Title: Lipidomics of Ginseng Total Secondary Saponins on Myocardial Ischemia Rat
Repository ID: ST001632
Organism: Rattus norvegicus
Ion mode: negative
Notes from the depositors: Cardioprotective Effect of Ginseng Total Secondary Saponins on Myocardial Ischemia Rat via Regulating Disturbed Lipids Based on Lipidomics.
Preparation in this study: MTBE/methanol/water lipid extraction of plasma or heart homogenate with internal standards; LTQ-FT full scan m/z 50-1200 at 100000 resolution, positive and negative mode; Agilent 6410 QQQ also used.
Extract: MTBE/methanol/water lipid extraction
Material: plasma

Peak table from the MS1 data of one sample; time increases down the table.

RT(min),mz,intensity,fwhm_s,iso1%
11.69,505.351,4.5e3,5,-
11.71,725.434,1.1e4,4,-
11.71,752.454,8.1e3,5,-
11.71,530.354,5.2e3,6,-
11.71,479.357,5.2e3,8,-
11.71,505.358,2.0e3,8,-
11.73,819.567,1.4e4,4,42
11.73,843.503,1.1e4,4,-
11.73,822.530,8.0e3,5,43
11.73,665.380,5.7e3,6,-
11.73,667.377,2.4e3,8,-
11.75,643.399,1.3e4,5,43
11.75,670.418,8.7e3,4,-
11.75,1151.709,5.8e3,7,-
11.75,633.437,5.2e3,7,-
11.75,829.511,5.0e3,4,-
11.75,426.789,1.5e3,9,-
11.77,803.509,9.7e3,5,49
11.77,949.673,7.1e3,50,-
11.77,830.528,6.2e3,7,40
11.77,871.497,4.1e3,7,-
11.77,557.458,3.4e3,7,-
11.77,836.565,1.8e3,4,-
11.78,966.663,6.6e3,12,60
11.78,505.333,4.8e3,13,29
11.78,519.373,4.6e3,4,-
11.78,898.512,2.3e3,5,-
11.78,413.279,1.9e3,12,-
11.78,555.442,1.8e3,10,-
11.80,949.507,1.0e4,4,49
11.80,915.551,7.7e3,4,-
11.80,627.409,6.0e3,17,39
11.80,814.502,4.7e3,8,59
11.80,440.759,4.1e3,4,-
11.80,831.490,3.1e3,4,-
11.82,966.549,1.4e4,4,40
11.82,600.391,4.7e3,13,-
11.82,966.500,3.1e3,8,-
11.84,916.535,4.2e3,7,-
11.86,762.509,4.9e3,4,-
11.86,791.492,2.8e3,8,-
11.86,842.557,2.6e3,5,-
11.87,818.557,1.1e4,5,32
11.87,771.567,1.0e4,5,41
11.87,807.504,6.9e3,5,-
11.87,907.536,4.7e3,9,-
11.87,680.488,4.3e3,7,-
11.87,870.588,2.7e3,9,-
11.87,1011.542,2.2e3,5,-
11.89,765.578,1.2e4,4,32
11.89,942.498,7.8e3,4,54
11.91,428.765,1.2e4,5,46
11.91,915.478,9.5e3,5,-
11.91,993.496,9.2e3,4,-
11.91,941.481,5.0e3,5,-
11.91,555.304,3.0e3,23,-
11.91,857.291,2.6e3,3,177
11.91,857.780,2.5e3,4,-
11.91,857.250,2.3e3,5,106
11.91,856.978,1.6e3,6,196
11.91,814.515,1.4e3,8,-
11.93,836.545,1.3e4,6,52
11.93,891.552,1.0e4,9,62
11.93,864.532,1.0e4,8,55
11.93,826.549,6.8e3,6,-
11.93,437.286,4.2e3,5,-
11.93,932.522,3.6e3,6,62
11.93,1010.538,2.5e3,6,-
11.93,857.726,2.5e3,4,-
11.93,858.366,2.0e3,4,-
11.93,858.641,1.9e3,7,-
11.95,892.533,8.9e3,5,47
11.95,824.523,3.1e3,5,-
11.95,918.496,2.4e3,7,-
11.95,885.557,2.1e3,6,-
11.96,416.760,8.2e3,4,-
11.98,847.598,1.2e4,6,59
11.98,778.570,9.0e3,4,-
11.98,441.767,6.9e3,5,41
11.98,951.523,6.5e3,8,-
11.98,759.568,6.4e3,5,54
11.98,986.538,5.4e3,8,52
11.98,895.535,5.2e3,5,-
11.98,834.569,1.9e3,9,-
12.00,868.533,1.2e4,7,43
12.00,920.555,1.0e4,6,-
12.00,908.520,6.6e3,12,65
12.00,842.527,6.2e3,18,-
12.00,852.521,5.3e3,4,-
12.00,850.424,5.2e3,3,-
12.00,852.243,1.5e3,7,-
12.02,786.509,7.0e3,4,50
12.02,400.273,5.9e3,4,-
12.02,800.503,3.1e3,6,-
12.03,766.541,8.9e3,4,-
12.03,858.569,8.0e3,4,-
12.03,745.484,3.1e3,10,-
12.05,856.549,8.1e3,5,-
12.05,860.585,5.9e3,4,-
12.05,429.767,4.3e3,4,-
12.09,934.524,5.0e3,9,-
12.10,851.490,1.1e4,6,-
12.10,850.851,6.0e3,4,63
12.10,851.673,6.0e3,6,49
12.10,851.446,5.7e3,7,-
12.10,850.311,5.5e3,6,242
12.10,850.956,5.3e3,6,154
12.10,851.420,5.3e3,8,-
12.10,851.691,5.2e3,5,-
12.10,850.267,5.1e3,6,115
12.10,850.904,4.9e3,6,109
12.10,850.974,4.5e3,6,98
12.10,850.887,4.5e3,7,118
12.10,850.922,4.5e3,10,109
12.10,850.303,4.4e3,12,110
12.10,850.834,4.3e3,9,84
12.10,850.037,4.3e3,4,146
12.10,850.997,4.3e3,5,100
12.10,851.700,4.2e3,7,-
12.10,850.930,4.1e3,3,121
12.10,850.869,4.0e3,11,143
12.10,850.877,4.0e3,8,134
12.10,850.948,3.9e3,7,113
12.10,850.294,3.9e3,12,153
12.10,850.137,3.8e3,6,64
12.10,850.241,3.7e3,5,166
12.10,851.140,3.6e3,7,215
12.10,747.895,3.6e3,6,-
12.10,850.284,3.4e3,5,-
12.10,894.587,3.4e3,8,-
12.10,851.240,3.2e3,12,-
12.10,851.876,3.1e3,9,-
12.10,851.158,2.7e3,6,-
12.10,850.163,2.5e3,5,-
12.10,850.153,2.1e3,9,-
12.12,850.799,6.6e3,6,64
12.12,850.764,6.1e3,8,66
12.12,850.843,5.5e3,5,70
12.12,850.275,5.5e3,6,104
12.12,747.819,5.1e3,5,52
12.12,850.225,5.0e3,4,147
12.12,850.860,5.0e3,6,114
12.12,850.816,4.8e3,6,93
12.12,851.393,4.5e3,4,106
12.12,850.895,4.3e3,6,104
12.12,747.167,4.2e3,6,-
12.12,747.299,4.0e3,4,122
12.12,747.965,3.9e3,6,117
12.12,851.718,3.9e3,6,-
12.12,849.991,3.8e3,6,131
12.12,747.279,3.8e3,5,141
12.12,747.867,3.7e3,5,-
12.12,850.968,3.4e3,7,123
12.12,850.249,3.4e3,10,74
12.12,851.165,3.4e3,7,-
12.12,851.114,3.3e3,4,210
12.12,850.939,3.3e3,7,135
12.12,850.258,3.1e3,6,80
12.12,850.213,3.1e3,10,-
12.12,747.909,3.0e3,6,-
12.12,851.271,2.9e3,8,231
12.12,850.912,2.7e3,8,92
12.12,850.102,2.5e3,10,-
12.12,748.425,2.4e3,6,146
12.12,852.346,2.3e3,11,126
12.12,747.147,2.2e3,7,-
12.12,849.680,2.2e3,8,-
12.12,852.316,2.0e3,11,-
12.13,687.546,1.3e4,5,-
12.13,748.598,1.0e4,6,-
12.13,849.613,6.0e3,15,62
12.13,747.887,5.1e3,4,-
12.13,747.860,5.0e3,7,-
12.13,747.272,4.5e3,5,113
12.13,747.827,4.2e3,5,68
12.13,748.681,3.8e3,8,-
12.13,747.326,3.8e3,5,124
12.13,850.319,3.8e3,8,130
12.13,747.248,3.8e3,6,-
12.13,850.183,3.7e3,7,74
12.13,747.208,3.6e3,5,-
12.13,851.183,3.6e3,4,237
12.13,747.307,3.6e3,6,104
12.13,850.195,3.6e3,10,78
12.13,747.177,3.2e3,4,-
12.13,747.923,3.2e3,7,99
12.13,747.127,3.0e3,7,-
12.13,849.785,2.6e3,11,143
12.13,746.980,2.1e3,5,194
12.15,847.535,1.3e4,7,45
12.15,747.805,6.0e3,5,45
12.15,747.287,4.1e3,5,111
12.15,747.901,3.9e3,5,81
12.15,747.936,3.9e3,4,98
12.15,747.879,3.7e3,6,59
12.15,747.261,3.7e3,6,-
12.15,747.242,3.5e3,5,-
12.15,747.085,3.4e3,6,195
12.15,747.191,3.4e3,7,-
12.15,747.221,3.4e3,6,-
